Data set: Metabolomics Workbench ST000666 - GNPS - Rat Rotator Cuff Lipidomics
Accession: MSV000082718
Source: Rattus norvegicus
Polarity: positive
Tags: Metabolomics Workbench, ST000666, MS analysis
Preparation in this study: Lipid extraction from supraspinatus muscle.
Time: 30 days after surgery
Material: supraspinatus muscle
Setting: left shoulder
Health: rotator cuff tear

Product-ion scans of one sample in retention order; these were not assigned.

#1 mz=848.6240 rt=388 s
184.074 / 90%; 790.573 / 54%; 808.584 / 100%; 848.616 / 14%

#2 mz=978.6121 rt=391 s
184.073 / 20%; 784.582 / 81%; 834.600 / 16%; 860.615 / 100%
978.610 / 21%

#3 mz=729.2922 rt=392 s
184.073 / 32%; 563.501 / 13%; 577.500 / 5%; 601.516 / 9%
603.532 / 3%; 607.509 / 11%; 704.538 / 11%; 718.575 / 100%

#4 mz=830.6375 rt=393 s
184.073 / 24%; 772.585 / 66%; 816.589 / 14%; 822.600 / 100%
830.630 / 8%

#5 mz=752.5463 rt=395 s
184.073 / 12%; 267.285 / 1%; 279.271 / 1%; 364.261 / 1%
365.263 / 4%; 366.266 / 4%; 367.269 / 4%; 368.274 / 1%
385.276 / 3%; 386.278 / 9%; 387.280 / 15%; 388.284 / 10%
389.283 / 5%; 478.329 / 3%; 496.338 / 1%; 510.288 / 1%
551.506 / 1%; 583.509 / 5%; 604.532 / 2%; 609.513 / 3%
610.523 / 5%; 611.530 / 21%; 697.477 / 1%; 734.566 / 12%
735.571 / 2%; 745.588 / 17%; 746.572 / 18%; 752.542 / 100%

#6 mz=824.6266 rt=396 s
184.073 / 48%; 185.077 / 9%; 186.078 / 4%; 625.518 / 4%
761.588 / 7%; 762.591 / 100%; 766.574 / 68%

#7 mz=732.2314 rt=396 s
184.073 / 100%; 185.076 / 5%; 590.520 / 4%; 591.525 / 5%

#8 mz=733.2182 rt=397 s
184.072 / 100%; 185.075 / 12%; 590.521 / 3%; 591.526 / 6%
714.599 / 2%; 730.294 / 3%; 731.606 / 64%

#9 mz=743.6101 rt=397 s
184.073 / 89%; 185.076 / 13%; 503.332 / 2%; 601.517 / 9%
602.522 / 100%; 732.607 / 10%; 741.227 / 4%

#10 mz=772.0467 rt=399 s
125.000 / 2%; 166.063 / 2%; 184.073 / 100%; 185.075 / 2%
478.327 / 3%; 496.341 / 3%; 504.341 / 3%; 760.585 / 28%
761.587 / 2%

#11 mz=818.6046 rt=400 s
184.074 / 21%; 677.548 / 2%; 760.584 / 100%; 804.589 / 11%
818.609 / 56%

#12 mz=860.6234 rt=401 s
184.073 / 26%; 677.552 / 4%; 760.585 / 100%; 818.606 / 62%
860.611 / 31%

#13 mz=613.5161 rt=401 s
279.268 / 14%; 327.290 / 4%; 559.500 / 6%; 559.520 / 3%
583.508 / 100%; 613.518 / 24%

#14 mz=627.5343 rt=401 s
279.268 / 11%; 327.293 / 5%; 559.500 / 10%; 583.511 / 100%
613.516 / 31%; 613.557 / 5%; 627.534 / 15%

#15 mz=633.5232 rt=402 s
159.116 / 3%; 203.179 / 3%; 267.209 / 8%; 279.262 / 11%
305.279 / 7%; 327.288 / 4%; 559.504 / 8%; 559.534 / 2%
583.512 / 100%; 613.521 / 42%; 613.553 / 2%; 627.531 / 34%
633.525 / 62%

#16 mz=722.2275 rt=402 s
184.073 / 60%; 266.279 / 2%; 279.267 / 3%; 305.282 / 5%
327.302 / 2%; 559.513 / 5%; 565.514 / 2%; 577.512 / 4%
583.509 / 40%; 583.551 / 2%; 591.552 / 2%; 613.517 / 18%
627.533 / 16%; 627.555 / 3%; 633.486 / 3%; 633.524 / 40%
633.561 / 11%; 706.484 / 2%; 706.527 / 13%; 706.574 / 100%

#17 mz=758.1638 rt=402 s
184.072 / 25%; 327.288 / 25%; 389.299 / 3%; 613.519 / 100%
748.519 / 13%; 748.573 / 4%; 748.601 / 3%; 754.538 / 61%

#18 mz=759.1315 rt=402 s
184.073 / 100%; 327.289 / 12%; 381.294 / 3%; 607.497 / 2%
613.519 / 72%; 748.529 / 11%; 748.600 / 3%; 754.533 / 28%
754.555 / 16%; 756.152 / 4%; 757.535 / 3%; 757.619 / 27%

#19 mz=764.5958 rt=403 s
184.073 / 64%; 185.076 / 7%; 186.077 / 6%; 187.079 / 1%
386.275 / 2%; 387.280 / 1%; 623.500 / 1%; 760.584 / 30%
764.595 / 100%

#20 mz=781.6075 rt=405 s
184.074 / 100%; 185.076 / 13%; 387.293 / 3%; 616.538 / 22%
639.536 / 7%; 640.538 / 94%; 757.548 / 10%; 757.615 / 71%
779.120 / 4%

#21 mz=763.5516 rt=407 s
184.073 / 100%; 185.076 / 34%; 186.078 / 24%; 378.277 / 36%
379.281 / 27%; 385.274 / 66%; 386.277 / 77%; 509.286 / 5%
604.536 / 5%; 622.526 / 32%; 733.622 / 5%; 745.544 / 7%
745.620 / 60%; 761.172 / 7%

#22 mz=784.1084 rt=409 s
184.074 / 5%; 577.519 / 100%; 718.532 / 16%

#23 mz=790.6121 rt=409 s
184.073 / 18%; 185.076 / 6%; 186.077 / 5%; 577.518 / 55%
605.548 / 4%; 649.517 / 3%; 718.536 / 8%; 783.583 / 14%
784.584 / 2%; 790.611 / 100%

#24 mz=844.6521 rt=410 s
184.073 / 15%; 786.600 / 100%; 800.603 / 3%; 820.619 / 21%
844.654 / 17%

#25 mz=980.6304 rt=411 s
184.073 / 14%; 786.601 / 100%; 860.616 / 53%; 980.630 / 21%

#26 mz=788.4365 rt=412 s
184.073 / 100%; 185.076 / 37%; 186.078 / 14%; 387.291 / 7%
390.278 / 3%; 635.540 / 3%; 776.566 / 13%; 786.111 / 10%

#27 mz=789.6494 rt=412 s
184.074 / 100%; 185.077 / 34%; 186.078 / 22%; 187.081 / 2%
787.110 / 6%; 787.607 / 4%

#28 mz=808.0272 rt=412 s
184.073 / 31%; 185.077 / 10%; 186.078 / 8%; 788.608 / 7%
789.611 / 100%

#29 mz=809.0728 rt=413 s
146.981 / 2%; 184.073 / 23%; 185.076 / 3%; 603.532 / 3%
625.517 / 12%; 652.528 / 2%; 749.508 / 15%; 787.595 / 2%
788.597 / 3%; 788.628 / 3%; 789.610 / 100%

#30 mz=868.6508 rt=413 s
184.073 / 18%; 185.076 / 2%; 810.600 / 100%; 813.615 / 5%
814.535 / 4%; 814.618 / 56%; 868.653 / 17%
